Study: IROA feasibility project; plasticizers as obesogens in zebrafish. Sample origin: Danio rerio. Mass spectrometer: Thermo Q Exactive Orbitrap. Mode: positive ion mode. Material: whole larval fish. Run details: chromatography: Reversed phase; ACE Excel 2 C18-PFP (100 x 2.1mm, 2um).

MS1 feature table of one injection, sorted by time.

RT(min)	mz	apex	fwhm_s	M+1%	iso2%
9.29	109.101	1.6e5	3	9	-
9.29	127.111	1.1e5	3	-	-
9.29	295.095	5.1e4	3	-	-
9.30	195.099	9.1e4	3	-	-
9.30	147.062	5.4e4	3	-	-
9.30	279.119	2.5e5	4	15	-
9.30	274.164	1.4e5	3	15	-
9.30	155.106	1.3e5	3	-	-
9.30	73.532	8.7e4	28	-	-
9.30	173.117	6.2e4	3	-	-
9.31	102.008	7.7e4	3	-	-
9.31	257.137	5.4e4	4	-	-
9.31	267.120	9.2e4	5	-	-
9.31	327.141	4.6e4	6	-	-
9.31	295.092	4.5e4	4	-	-
9.32	90.548	1.0e5	18	-	-
9.32	90.507	7.5e4	6	-	-
9.32	77.999	4.8e4	7	-	-
9.32	82.019	4.2e4	6	-	-
9.34	98.014	1.0e5	236	-	-
9.34	102.006	9.2e4	4	-	-
9.34	83.517	8.9e4	7	-	-
9.34	82.022	2.2e5	2	-	-
9.34	102.028	7.3e4	2	-	-
9.34	205.059	9.6e4	3	-	-
9.34	155.047	5.6e4	3	-	-
9.35	89.507	1.9e5	3	-	-
9.35	102.063	1.1e5	10	-	-
9.36	139.075	6.8e4	3	-	-
9.36	83.037	6.7e4	15	-	-
9.36	156.067	9.9e4	3	15	-
9.36	159.065	6.5e4	2	-	-
9.36	135.554	6.1e4	3	-	-
9.36	236.112	4.2e4	2	-	-
9.37	73.065	2.3e5	4	6	-
9.37	236.185	2.3e5	3	15	-
9.37	222.170	1.1e5	3	13	-
9.37	144.559	1.1e5	3	-	-
9.37	241.068	5.4e4	2	-	-
9.37	201.112	8.7e4	4	-	-
9.38	70.514	4.7e4	4	-	-
9.38	255.943	4.5e4	88	-	-
9.38	256.168	4.9e4	3	-	-
9.39	110.522	1.4e5	225	-	-
9.39	90.548	9.4e4	6	-	-
9.40	130.522	6.0e4	90	-	-
9.40	82.022	2.1e5	9	-	-
9.41	229.143	6.4e4	3	-	-
9.41	246.169	5.0e4	3	-	-
9.41	251.124	1.7e5	3	12	-
9.41	99.014	7.9e4	19	-	-
9.41	211.169	6.8e4	2	-	-
9.42	251.162	1.6e5	2	15	-
9.42	90.503	9.3e4	6	-	-
9.43	73.532	7.9e4	10	-	-
9.43	90.507	7.5e4	3	-	-
9.43	186.019	6.6e4	89	-	-
9.43	185.023	1.6e5	91	-	-
9.43	77.998	5.2e4	39	-	-
9.43	249.109	4.4e4	6	-	-
9.44	195.137	4.3e4	5	-	-
9.45	106.029	5.1e4	86	-	-
9.46	267.120	2.5e5	3	12	-
9.46	127.075	7.5e4	4	-	-
9.46	262.165	7.2e4	3	18	-
9.46	283.093	4.4e4	3	-	-
9.46	367.269	6.2e4	5	-	-
9.46	244.154	4.4e4	6	-	-
9.48	216.159	1.5e5	2	12	-
9.48	198.148	1.2e5	2	12	-
9.48	90.549	9.8e4	10	-	-
9.48	183.101	5.6e4	10	17	-
9.48	99.080	4.8e4	6	-	-
9.48	91.524	1.2e5	8	-	-
9.48	345.226	1.0e5	2	22	-
9.48	384.295	7.8e4	5	-	-
9.48	389.251	5.9e4	5	-	-
9.49	239.125	2.2e5	5	13	-
9.49	90.507	7.5e4	3	-	-
9.50	184.114	8.9e4	4	-	-
9.51	276.144	5.1e4	2	-	-
9.51	141.091	1.2e5	13	-	-
9.51	73.532	6.1e4	1	-	-
9.52	83.517	8.2e4	9	-	-
9.52	327.217	5.6e4	3	28	-
9.54	214.122	4.8e4	3	-	-
9.55	157.122	4.2e4	3	-	-
9.56	89.507	1.8e5	4	-	-
9.56	82.022	2.2e5	10	-	-
9.57	73.532	7.2e4	4	-	-
9.57	70.514	5.5e4	24	-	-
9.59	130.159	5.5e4	3	-	-
9.59	193.973	4.8e4	87	-	-
9.59	227.128	6.2e4	5	-	-
9.60	112.018	3.2e5	384	-	-
9.61	174.185	1.3e5	2	10	-
9.61	94.546	1.0e5	89	-	-
9.61	240.193	6.4e4	2	-	-
9.62	305.123	1.8e5	3	17	-
9.63	169.086	1.2e5	3	10	-
9.63	349.113	5.6e4	2	-	-
9.63	179.106	5.4e4	4	-	-
9.63	295.150	1.0e5	2	20	-
9.63	73.532	6.7e4	2	-	-
9.63	90.507	7.3e4	14	-	-
9.63	281.135	4.6e4	5	19	-
9.65	345.226	5.0e4	2	-	-
9.65	111.537	9.1e4	204	-	-
9.66	102.061	1.0e5	22	-	-
9.66	161.096	1.4e5	3	11	-
9.66	90.548	9.7e4	12	-	-
9.67	89.507	1.8e5	4	-	-
9.67	73.532	7.8e4	3	-	-
9.67	83.037	6.2e4	13	-	-
9.68	82.022	2.2e5	2	-	-
9.68	147.062	1.2e5	17	-	-
9.68	91.524	1.2e5	12	-	-
9.68	239.127	4.8e4	3	-	-
9.69	246.132	8.9e4	2	-	-
9.69	251.088	7.6e4	2	-	-
9.69	229.107	7.1e4	2	-	-
9.69	109.101	1.1e5	19	-	-
9.70	155.106	1.4e5	20	-	-
9.70	137.096	4.4e4	18	-	-
9.70	143.106	7.1e4	5	-	-
9.70	281.100	4.6e4	2	-	-
9.70	90.550	6.2e4	2	-	-
9.70	135.554	4.6e4	14	-	-
9.71	295.150	2.3e5	2	18	-
9.71	297.166	5.5e4	4	-	-
9.71	184.123	5.2e4	47	-	-
9.71	89.507	1.7e5	2	-	-
9.71	176.107	7.3e4	3	-	-
9.71	125.096	6.6e4	7	-	-
9.71	214.122	6.3e4	4	-	-
9.71	325.124	4.4e4	4	-	-
9.72	255.156	1.3e5	4	14	-
9.72	82.022	2.2e5	14	-	-
9.72	233.175	1.7e5	4	16	-
9.73	325.160	1.2e5	3	-	-
9.73	337.162	4.9e4	4	20	-
9.73	253.141	6.7e4	3	-	-
9.73	73.532	7.7e4	2	-	-
9.73	99.014	6.6e4	2	-	-
9.74	155.090	8.1e4	2	-	-
9.74	102.532	2.1e5	197	-	-
9.74	337.125	5.2e4	3	-	-
9.77	369.188	9.9e4	4	25	-
9.77	135.080	1.2e5	2	-	-
9.78	149.059	1.9e5	2	10	-
9.78	211.096	1.8e5	2	14	-
9.78	83.517	7.9e4	4	-	-
9.80	90.506	6.5e4	3	-	-
9.81	111.522	6.8e4	143	-	-
9.82	197.117	5.4e4	5	-	-
9.82	91.524	1.1e5	5	-	-
9.82	129.091	9.8e4	3	-	-
9.83	295.150	1.5e5	3	15	-
9.83	157.122	9.0e4	3	-	-
9.83	152.947	6.6e4	89	-	-
9.83	104.532	4.7e4	41	-	-
9.83	215.127	7.7e4	3	-	-
9.83	70.514	4.6e4	6	-	-
9.83	173.117	7.8e4	5	-	-
9.84	73.532	8.5e4	6	-	-
9.84	89.507	1.9e5	8	-	-
9.84	102.006	9.3e4	7	-	-
9.84	83.517	8.2e4	2	-	-
9.84	82.019	4.2e4	7	-	-
9.85	90.503	9.3e4	6	-	-
9.85	99.014	7.5e4	14	-	-
9.85	95.044	1.1e5	173	-	-
9.86	139.111	7.7e4	4	7	-
9.86	73.532	7.4e4	2	-	-
9.87	203.127	2.3e5	2	9	-
9.87	185.116	2.2e5	2	12	-
9.87	162.067	1.5e5	2	19	-
9.87	90.507	7.8e4	13	-	-
9.89	171.138	9.3e4	2	10	-
9.90	153.127	6.6e4	2	-	-
9.91	89.507	1.8e5	10	-	-
9.91	123.116	4.6e4	3	-	-
9.91	381.188	7.7e4	8	19	-
9.92	209.115	4.8e4	13	-	-
9.93	90.505	8.4e4	12	-	-
9.93	83.517	8.1e4	6	-	-
9.93	70.514	4.6e4	5	-	-
9.93	91.524	1.0e5	7	-	-
9.93	442.336	9.3e4	5	-	-
9.94	191.104	2.1e5	12	12	-
9.94	325.124	4.5e4	3	-	-
9.95	327.217	5.7e4	3	23	-
9.95	90.549	8.9e4	14	-	-
9.96	82.022	2.0e5	4	-	-
9.96	263.160	1.4e5	3	16	-
9.96	102.061	9.9e4	13	-	-
9.96	205.158	8.5e4	4	-	-
9.97	223.169	2.4e5	4	15	-
9.97	83.517	8.2e4	2	-	-
9.97	293.076	1.7e5	2	17	-
